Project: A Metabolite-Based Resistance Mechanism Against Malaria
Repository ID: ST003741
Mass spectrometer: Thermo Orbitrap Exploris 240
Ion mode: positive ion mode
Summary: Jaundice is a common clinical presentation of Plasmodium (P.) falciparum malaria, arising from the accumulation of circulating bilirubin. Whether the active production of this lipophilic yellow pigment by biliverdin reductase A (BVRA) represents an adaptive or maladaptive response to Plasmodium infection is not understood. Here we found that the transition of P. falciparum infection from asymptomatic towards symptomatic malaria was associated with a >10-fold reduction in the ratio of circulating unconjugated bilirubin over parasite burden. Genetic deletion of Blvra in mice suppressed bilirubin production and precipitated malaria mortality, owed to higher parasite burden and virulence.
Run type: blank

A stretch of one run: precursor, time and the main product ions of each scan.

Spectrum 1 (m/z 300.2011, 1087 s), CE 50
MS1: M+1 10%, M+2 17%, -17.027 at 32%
61.0883	94
66.1233	87
112.7970	100
215.6932	91

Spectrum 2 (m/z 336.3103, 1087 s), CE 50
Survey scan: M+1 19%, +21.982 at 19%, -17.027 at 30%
50.9907	95
54.4166	100
55.6940	97
156.6590	95

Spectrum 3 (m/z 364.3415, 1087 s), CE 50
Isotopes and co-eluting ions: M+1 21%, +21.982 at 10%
59.6860	99
62.5487	100
79.4418	89
100.4530	92

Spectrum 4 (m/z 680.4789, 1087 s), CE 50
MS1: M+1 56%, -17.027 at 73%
108.3545	100
134.3977	95
547.5155	93

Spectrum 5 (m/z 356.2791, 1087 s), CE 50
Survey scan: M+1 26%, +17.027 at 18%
66.7865	100
133.7269	91
206.1538	92
258.0379	90

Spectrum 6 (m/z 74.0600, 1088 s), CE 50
46.0650	100
74.0601	9

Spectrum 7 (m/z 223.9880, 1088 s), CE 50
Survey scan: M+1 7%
66.6380	79
81.2387	81
89.3711	85
93.0436	83
132.2749	79
153.0274	100
174.5726	82

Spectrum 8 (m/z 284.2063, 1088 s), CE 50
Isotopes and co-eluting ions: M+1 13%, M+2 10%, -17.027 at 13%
62.0344	100
121.1429	81
150.0631	78
161.8596	82
172.8448	93
178.8664	89
215.2237	88
226.0152	83
234.1527	81
261.0715	91

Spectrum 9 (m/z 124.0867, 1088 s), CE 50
83.0606	100

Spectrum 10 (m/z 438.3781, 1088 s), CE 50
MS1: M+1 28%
96.9340	87
101.2662	86
227.2003	100
227.4460	89
383.8199	92

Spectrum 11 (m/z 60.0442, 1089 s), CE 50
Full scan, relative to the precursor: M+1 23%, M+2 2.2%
42.0337	2
43.0178	33
60.0443	100

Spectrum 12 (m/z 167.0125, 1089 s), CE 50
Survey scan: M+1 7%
42.7410	51
55.2388	41
66.9889	47
84.9597	100
86.3750	46
94.4411	55
99.2935	45

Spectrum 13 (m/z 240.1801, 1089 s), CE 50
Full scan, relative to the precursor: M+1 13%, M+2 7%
58.4235	86
76.1528	100
90.1297	95
171.9827	92

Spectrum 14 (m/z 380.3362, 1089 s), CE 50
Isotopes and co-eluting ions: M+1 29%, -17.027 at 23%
52.4882	80
61.8767	92
76.9544	90
96.4737	96
157.7363	91
192.4746	89
205.7179	82
258.6218	100

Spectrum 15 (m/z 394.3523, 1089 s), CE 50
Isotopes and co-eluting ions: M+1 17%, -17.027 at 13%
130.7570	92
228.4365	96
260.0502	80
337.7002	100

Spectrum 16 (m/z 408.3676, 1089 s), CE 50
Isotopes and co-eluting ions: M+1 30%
66.3653	92
71.6933	86
114.2091	85
357.8510	100

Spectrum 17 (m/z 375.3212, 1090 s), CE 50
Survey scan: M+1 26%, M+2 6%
56.6315	100
62.2798	88
189.6943	90

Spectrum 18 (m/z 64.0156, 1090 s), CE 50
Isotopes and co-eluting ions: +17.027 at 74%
55.6143	100

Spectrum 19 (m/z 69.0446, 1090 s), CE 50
44.4303	24
51.6543	28
51.8748	25
60.1862	26
62.5991	26
69.0448	100

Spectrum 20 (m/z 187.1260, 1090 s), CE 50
63.5392	57
79.3012	63
97.3764	61
118.9678	90
119.9753	100
129.0040	59
150.6751	56

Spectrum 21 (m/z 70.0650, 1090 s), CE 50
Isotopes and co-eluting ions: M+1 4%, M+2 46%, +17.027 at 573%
64.5245	18
70.0651	100

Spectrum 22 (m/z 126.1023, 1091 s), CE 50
48.5208	84
52.8022	94
53.0182	84
74.2136	96
79.3246	100
103.8416	89
117.6975	82
123.9813	87

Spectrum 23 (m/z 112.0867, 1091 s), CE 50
54.0587	70
57.9716	76
112.0867	100

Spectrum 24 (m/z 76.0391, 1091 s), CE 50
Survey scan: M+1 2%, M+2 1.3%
58.0653	30
76.0393	100

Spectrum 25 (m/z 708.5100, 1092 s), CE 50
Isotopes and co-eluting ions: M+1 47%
251.0477	30
327.0774	90
383.1420	69
439.2044	45
495.2660	100
551.3297	77
607.3906	30

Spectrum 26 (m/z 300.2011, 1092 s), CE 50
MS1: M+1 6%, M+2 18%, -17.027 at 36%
89.0604	100
106.7631	78
132.4149	80
136.2725	78
137.0261	67

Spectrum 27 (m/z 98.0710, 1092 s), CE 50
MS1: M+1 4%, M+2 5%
75.2260	54
98.0714	100

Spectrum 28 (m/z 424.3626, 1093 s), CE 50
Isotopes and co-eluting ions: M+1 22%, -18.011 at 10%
81.8731	81
95.9866	75
157.0350	96
303.1981	100

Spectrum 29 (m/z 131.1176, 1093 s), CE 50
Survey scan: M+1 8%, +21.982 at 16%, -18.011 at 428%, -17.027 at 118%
95.9122	23
131.1183	100

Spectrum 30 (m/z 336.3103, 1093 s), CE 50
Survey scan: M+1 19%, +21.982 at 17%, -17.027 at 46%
73.0806	84
88.8953	80
92.9882	100
98.0279	73
250.2156	85
